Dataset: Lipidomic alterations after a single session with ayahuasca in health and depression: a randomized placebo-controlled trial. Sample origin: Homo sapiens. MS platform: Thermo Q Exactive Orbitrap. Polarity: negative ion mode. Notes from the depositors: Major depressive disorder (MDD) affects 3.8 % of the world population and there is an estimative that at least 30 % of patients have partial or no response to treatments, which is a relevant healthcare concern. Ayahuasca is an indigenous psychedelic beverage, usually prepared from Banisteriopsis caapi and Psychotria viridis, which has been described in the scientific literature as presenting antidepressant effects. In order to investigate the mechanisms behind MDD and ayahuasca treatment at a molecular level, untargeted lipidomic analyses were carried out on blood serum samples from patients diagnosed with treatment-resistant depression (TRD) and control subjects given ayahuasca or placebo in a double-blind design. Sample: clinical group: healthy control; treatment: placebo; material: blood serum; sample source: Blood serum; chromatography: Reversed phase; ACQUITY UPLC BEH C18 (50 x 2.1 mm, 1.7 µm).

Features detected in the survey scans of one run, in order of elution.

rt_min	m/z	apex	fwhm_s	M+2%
8.02	300.0808	1.5e5	37	-
8.02	140.9732	1.3e5	12	-
8.02	431.2281	1.2e5	29	-
8.02	168.0302	1.2e5	44	-
8.02	249.1496	1.0e5	26	-
8.03	332.8839	1.4e5	5	-
8.03	126.9871	1.0e5	7	-
8.03	415.2330	1.0e5	18	-
8.03	403.1966	1.0e5	27	-
8.03	171.0663	9.1e4	68	-
8.03	442.9793	7.5e4	8	-
8.04	382.0122	1.3e5	11	-
8.04	352.9492	8.9e4	14	-
8.04	285.1345	8.1e4	6	-
8.05	567.2244	2.6e5	50	-
8.05	112.0016	1.3e5	33	-
8.05	375.1661	1.1e5	23	-
8.05	393.1711	8.8e4	9	-
8.05	449.0986	8.6e4	7	-
8.05	407.1865	7.0e4	5	-
8.07	345.1554	1.5e5	11	-
8.07	329.1604	1.4e5	16	-
8.07	479.2864	1.1e5	6	-
8.07	283.1553	9.7e4	15	-
8.07	625.2869	9.4e4	4	-
8.08	509.3534	1.1e5	8	-
8.08	598.2192	1.0e5	20	-
8.08	178.1236	9.3e4	11	-
8.09	257.2395	1.3e5	32	-
8.09	557.2993	1.2e5	9	-
8.10	685.6002	1.6e5	12	-
8.10	366.2707	1.0e5	10	-
8.10	122.0328	9.8e4	4	-
8.10	452.0735	8.7e4	15	-
8.12	137.0274	4.1e5	17	-
8.12	217.0136	2.2e5	13	-
8.12	624.2357	2.2e5	40	-
8.12	243.1602	1.3e5	24	-
8.12	453.3941	1.0e5	13	-
8.12	475.2534	1.0e5	6	-
8.12	157.0059	8.4e4	8	-
8.13	597.2177	2.1e5	43	-
8.13	301.1655	1.7e5	15	-
8.13	141.0625	1.4e5	7	-
8.13	474.8533	1.4e5	31	-
8.13	347.1713	1.0e5	7	-
8.13	259.1554	1.0e5	12	-
8.14	659.5498	4.1e5	21	-
8.14	548.2576	3.6e5	40	-
8.14	141.0115	2.9e5	18	-
8.14	843.5914	2.3e5	34	-
8.14	816.5762	1.7e5	10	-
8.14	641.2610	1.4e5	5	-
8.14	213.0153	1.3e5	9	-
8.14	276.9429	1.2e5	36	-
8.14	377.0038	1.2e5	4	-
8.14	287.0447	1.1e5	13	-
8.14	789.6127	1.1e5	6	-
8.14	255.1238	1.0e5	29	-
8.14	229.1441	9.1e4	7	-
8.15	379.2520	2.3e5	39	-
8.15	228.0454	1.8e5	18	-
8.15	763.5876	1.7e5	10	-
8.15	141.0612	1.3e5	29	-
8.15	245.1030	1.1e5	6	-
8.15	495.3173	1.1e5	4	-
8.15	389.1819	9.9e4	13	-
8.16	351.2207	2.0e5	7	-
8.16	417.3398	1.8e5	11	-
8.16	357.1919	1.4e5	26	-
8.16	429.2118	1.1e5	8	-
8.16	241.1807	9.7e4	8	-
8.16	172.1061	8.9e4	6	-
8.18	209.0044	1.4e5	28	-
8.18	159.9755	1.3e5	5	-
8.18	173.1182	1.1e5	18	-
8.18	361.1867	1.0e5	10	-
8.18	433.3165	9.9e4	4	-
8.19	588.3069	1.1e5	7	-
8.19	391.2894	1.0e5	4	-
8.20	465.2442	1.6e5	5	-
8.20	479.2871	1.4e5	9	-
8.20	529.2691	1.1e5	9	-
8.20	378.0587	1.0e5	10	-
8.20	227.0330	7.4e4	7	-
8.21	522.2386	2.6e5	45	-
8.21	280.2363	1.5e5	16	-
8.21	217.1080	1.2e5	10	-
8.21	343.1759	1.1e5	27	-
8.21	341.1963	1.0e5	18	-
8.22	141.0123	2.6e5	4	-
8.22	775.6136	1.5e5	7	-
8.22	375.1661	1.2e5	10	-
8.22	332.8838	1.1e5	4	-
8.24	857.5183	2.8e5	6	-
8.24	446.2608	1.7e5	11	-
8.24	485.2133	1.4e5	23	-
8.24	257.2396	1.3e5	15	-
8.24	681.5774	1.3e5	13	-
8.24	387.2029	1.2e5	13	-
8.24	314.9802	1.2e5	10	-
8.25	211.1339	2.2e5	26	-
8.25	551.3433	1.8e5	18	-
8.25	487.2094	1.5e5	10	-
8.25	141.0921	1.1e5	8	-
8.25	440.2505	9.7e4	4	-
8.25	390.9141	7.8e4	4	-
8.26	547.2956	2.6e5	4	-
8.26	465.5662	2.4e5	8	-
8.26	625.2864	1.1e5	5	-
8.26	283.1551	8.2e4	5	-
8.27	833.5182	2.9e5	4	-
8.27	217.0126	2.7e5	20	-
8.27	389.0765	2.1e5	58	-
8.27	509.3574	2.1e5	13	-
8.27	448.2917	1.3e5	12	-
8.27	441.0181	1.3e5	9	-
8.27	412.9511	1.1e5	7	-
8.29	228.2049	2.5e5	53	-
8.29	216.0043	1.2e5	71	-
8.30	465.2629	4.3e5	7	-
8.30	200.1738	1.8e5	41	-
8.30	598.2193	1.5e5	7	-
8.30	174.9924	1.5e5	12	-
8.30	461.2402	1.1e5	13	-
8.31	248.0799	2.1e5	29	-
8.31	245.9970	1.9e5	34	-
8.31	196.9943	1.6e5	17	-
8.31	294.8884	1.4e5	12	-
8.31	841.5783	1.2e5	6	-
8.31	225.1131	1.2e5	7	-
8.31	256.9462	1.0e5	8	-
8.32	465.5736	4.2e5	19	-
8.32	137.0274	4.1e5	10	-
8.32	141.0115	3.3e5	23	-
8.32	271.1189	1.8e5	25	-
8.32	640.2656	1.6e5	4	-
8.32	331.1396	1.5e5	17	-
8.32	663.5283	1.3e5	10	-
8.33	465.4304	4.0e5	26	-
8.33	438.2777	2.3e5	12	-
8.33	101.0608	1.9e5	43	-
8.33	525.3298	1.9e5	12	-
8.33	415.2333	1.7e5	7	-
8.33	778.5869	1.7e5	15	-
8.33	685.5993	1.4e5	5	-
8.33	625.2361	1.3e5	9	-
8.33	253.1444	1.1e5	11	-
8.35	517.2798	1.9e5	14	-
8.35	403.3248	1.4e5	3	-
8.35	298.1565	1.3e5	35	-
8.35	331.1764	1.3e5	30	-
8.35	141.0532	1.2e5	9	-
8.35	224.9929	1.2e5	21	-
8.35	354.0137	1.1e5	7	-
8.35	116.4532	1.1e5	37	-
8.35	359.2078	1.1e5	17	-
8.35	259.1553	1.1e5	7	-
8.35	141.0921	8.7e4	5	-
8.36	465.0460	3.4e5	5	-
8.36	242.2207	3.4e5	46	-
8.36	466.2651	2.0e5	20	-
8.36	418.3257	1.7e5	9	-
8.36	139.0070	1.6e5	23	-
8.36	217.0893	1.3e5	14	-
8.36	249.1496	9.8e4	6	-
8.37	267.2329	1.9e5	44	-
8.37	140.9720	1.6e5	79	-
8.37	116.9286	1.5e5	14	-
8.37	157.0505	1.3e5	15	-
8.37	323.2205	1.2e5	16	-
8.38	842.5911	3.3e5	27	-
8.38	162.0196	1.5e5	18	-
8.38	816.5760	1.5e5	12	-
8.38	509.3339	1.3e5	8	-
8.40	647.5109	2.4e5	28	-
8.40	359.1710	2.1e5	27	-
8.40	408.2865	1.9e5	21	-
8.40	216.9889	1.4e5	6	-
8.41	465.5816	3.7e5	15	-
8.41	280.2362	1.7e5	18	-
8.41	377.0036	1.6e5	19	-
8.41	300.2627	1.5e5	39	-
8.41	301.1294	1.4e5	16	-
8.41	503.2858	1.2e5	6	-
8.41	333.1553	1.2e5	3	-
8.42	215.0099	2.2e5	46	-
8.42	264.9461	1.6e5	22	-
8.42	345.1921	1.2e5	9	-
8.42	447.3343	1.1e5	7	-
8.42	227.0925	9.8e4	6	-
8.43	531.2852	4.6e5	9	-
8.43	775.6125	2.7e5	15	-
8.43	563.2342	2.1e5	4	-
8.43	203.9824	2.0e5	6	-
8.43	118.0410	2.0e5	5	-
8.43	285.2707	1.8e5	26	-
8.43	449.0987	1.8e5	4	-
8.43	243.1237	1.7e5	42	-
8.43	396.9834	1.7e5	15	-
